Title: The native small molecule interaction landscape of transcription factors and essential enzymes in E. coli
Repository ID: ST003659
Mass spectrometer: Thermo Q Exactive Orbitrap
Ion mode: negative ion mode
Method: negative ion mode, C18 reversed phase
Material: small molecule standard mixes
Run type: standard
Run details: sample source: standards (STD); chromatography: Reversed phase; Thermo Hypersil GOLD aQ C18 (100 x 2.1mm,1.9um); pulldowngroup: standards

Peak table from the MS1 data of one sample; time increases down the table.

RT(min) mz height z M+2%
6.55 403.162 9.0e4 - -
6.55 377.158 9.0e4 - -
6.55 569.156 8.8e4 - -
6.55 747.069 8.8e4 - -
6.55 861.040 8.8e4 - -
6.55 560.950 8.5e4 - -
6.55 415.322 8.0e4 - -
6.55 699.114 6.0e4 - -
6.55 590.961 5.1e4 - -
6.57 647.134 7.5e4 - -
6.57 351.220 6.8e4 - -
6.57 421.368 6.1e4 - -
6.59 479.410 1.1e5 - -
6.59 499.363 1.1e5 - -
6.59 781.080 9.9e4 - -
6.59 675.541 8.0e4 - -
6.59 526.277 7.9e4 - -
6.59 523.435 7.3e4 - -
6.59 507.116 6.3e4 - -
6.59 553.341 5.8e4 - -
6.59 304.769 5.6e4 - -
6.59 761.085 5.6e4 - -
6.60 419.192 6.8e4 - -
6.60 463.254 6.4e4 - -
6.62 349.236 7.7e4 - -
6.62 828.738 6.6e4 - -
6.62 439.850 5.3e4 - -
6.62 684.760 5.1e4 - -
6.63 671.121 9.4e4 - -
6.63 415.233 8.3e4 - -
6.63 609.151 7.8e4 - -
6.63 367.321 7.4e4 - -
6.63 466.843 6.7e4 - -
6.63 477.233 6.4e4 - -
6.63 185.117 6.0e4 - -
6.63 283.191 5.1e4 - -
6.65 425.363 1.1e5 - -
6.65 442.835 6.1e4 - -
6.65 165.836 6.0e4 - -
6.67 479.192 7.2e4 - -
6.67 397.225 5.6e4 - -
6.67 651.796 5.5e4 - -
6.68 494.429 6.4e4 - -
6.68 433.244 5.7e4 - -
6.68 470.837 5.4e4 - -
6.68 479.249 5.2e4 - -
6.68 896.730 5.0e4 - -
6.70 543.283 8.5e4 - -
6.70 679.811 6.2e4 - -
6.70 850.743 5.4e4 - -
6.71 634.817 8.3e4 - -
6.71 376.894 7.5e4 - -
6.71 174.894 7.3e4 - -
6.71 652.813 6.2e4 - -
6.71 781.754 6.0e4 - -
6.71 470.903 5.7e4 - -
6.71 768.793 5.6e4 - -
6.71 329.128 5.0e4 - -
6.73 894.733 6.8e4 - -
6.73 346.902 5.3e4 - -
6.75 810.767 6.6e4 - -
6.75 876.753 5.7e4 - -
6.75 315.051 4.0e4 - -
6.76 736.775 7.1e4 - -
6.76 567.462 7.0e4 - -
6.76 422.283 6.8e4 - -
6.76 511.436 6.4e4 - -
6.76 255.343 5.8e4 - -
6.76 389.217 5.4e4 - -
6.76 457.257 5.2e4 - -
6.78 529.163 8.8e4 - -
6.78 704.768 5.3e4 - -
6.78 654.807 4.8e4 - -
6.78 514.863 4.7e4 - -
6.79 495.442 8.1e4 - -
6.81 978.700 5.6e4 - -
6.81 243.159 4.7e4 - -
6.81 499.872 4.7e4 - -
6.81 409.332 4.4e4 - -
6.83 702.806 5.6e4 - -
6.83 305.057 5.2e4 - -
6.84 407.292 9.3e4 - -
6.84 628.808 6.0e4 - -
6.84 378.881 5.4e4 - -
6.86 239.128 4.2e4 - -
6.87 355.285 9.1e4 - -
6.87 590.842 7.2e4 - -
6.87 507.281 5.9e4 - -
6.87 470.904 5.4e4 - -
6.87 244.963 4.4e4 - -
6.89 453.288 6.7e4 - -
6.89 656.812 6.3e4 - -
6.89 305.054 5.8e4 - -
6.89 282.901 5.4e4 - -
6.89 495.405 4.6e4 - -
6.89 259.013 4.3e4 - -
6.91 574.824 6.9e4 - -
6.91 294.953 5.6e4 - -
6.91 168.962 5.2e4 - -
6.91 782.753 5.1e4 - -
6.94 467.447 1.0e5 - -
6.96 331.284 1.0e5 - -
6.96 622.787 8.2e4 - -
6.96 832.764 4.7e4 - -
6.97 523.472 8.5e4 - -
6.97 441.892 6.4e4 - -
6.99 521.456 1.0e5 - -
6.99 362.872 6.8e4 - -
6.99 425.327 5.6e4 - -
6.99 609.509 5.6e4 - -
6.99 454.860 5.2e4 - -
6.99 463.219 4.3e4 - -
7.00 451.415 1.0e5 - -
7.00 871.082 9.5e4 - -
7.00 491.285 5.1e4 - -
7.02 482.304 1.1e5 - -
7.02 781.445 7.7e4 - -
7.02 565.482 6.4e4 - -
7.02 385.225 6.2e4 - -
7.02 593.478 5.5e4 - -
7.02 821.087 5.4e4 - -
7.02 427.173 4.8e4 - -
7.02 269.139 4.7e4 - -
7.04 431.194 1.2e5 - -
7.04 809.112 1.1e5 - -
7.04 595.189 9.1e4 - -
7.04 200.095 8.5e4 - -
7.04 419.239 8.2e4 - -
7.04 463.308 7.9e4 - -
7.04 759.117 7.9e4 - -
7.04 383.353 7.7e4 - -
7.04 563.503 7.2e4 - -
7.04 453.394 6.3e4 - -
7.04 463.415 6.2e4 - -
7.04 393.267 6.0e4 - -
7.04 607.177 5.5e4 - -
7.04 539.269 5.2e4 - -
7.04 266.151 4.9e4 - -
7.05 365.264 9.5e4 - -
7.05 433.316 9.4e4 - -
7.05 547.171 7.9e4 - -
7.05 416.324 7.9e4 - -
7.05 675.165 7.4e4 - -
7.05 737.136 6.7e4 - -
7.05 597.187 6.6e4 - -
7.05 311.259 6.4e4 - -
7.05 186.972 5.1e4 - -
7.05 355.176 5.1e4 - -
7.05 519.280 4.8e4 - -
7.07 441.262 1.0e5 - -
7.07 499.286 9.3e4 - -
7.07 533.150 8.4e4 - -
7.07 329.270 6.2e4 - -
7.07 279.163 6.0e4 - -
7.07 428.236 5.1e4 - -
7.08 453.214 6.9e4 - -
7.08 409.163 5.9e4 - -
7.10 481.462 1.1e5 - -
7.10 467.410 9.3e4 - -
7.10 437.888 7.5e4 - -
7.10 397.368 7.4e4 - -
7.10 374.188 5.9e4 - -
7.10 327.144 5.0e4 - -
7.12 344.307 9.5e4 - -
7.12 497.278 9.0e4 - -
7.12 405.285 8.0e4 - -
7.12 704.766 5.7e4 - -
7.12 916.729 5.5e4 - -
7.13 467.205 5.3e4 - -
7.13 511.435 5.3e4 - -
7.15 537.488 8.4e4 - -
7.15 376.894 5.9e4 - -
7.15 547.312 4.7e4 - -
7.17 590.788 5.3e4 - -
7.18 456.281 7.1e4 - -
7.18 477.323 5.2e4 - -
7.18 978.699 4.6e4 - -
7.18 407.265 4.2e4 - -
7.20 594.518 6.5e4 - -
7.21 525.309 8.4e4 - -
7.21 311.150 4.2e4 - -
7.23 481.426 1.1e5 - -
7.23 549.488 8.0e4 - -
7.23 557.299 7.9e4 - -
7.23 553.483 7.5e4 - -
7.23 932.706 6.7e4 - -
7.23 292.913 4.9e4 - -
7.25 565.519 9.5e4 - -
7.25 609.509 7.3e4 - -
7.25 479.322 7.3e4 - -
7.25 537.452 5.1e4 - -
7.26 443.228 7.6e4 - -
7.26 413.345 7.1e4 - -
7.26 269.175 6.9e4 - -
7.26 449.312 5.7e4 - -
7.26 467.374 4.9e4 - -
7.28 511.293 1.1e5 - -
7.28 409.368 7.3e4 - -
7.28 401.181 5.6e4 - -
7.28 628.805 5.0e4 - -
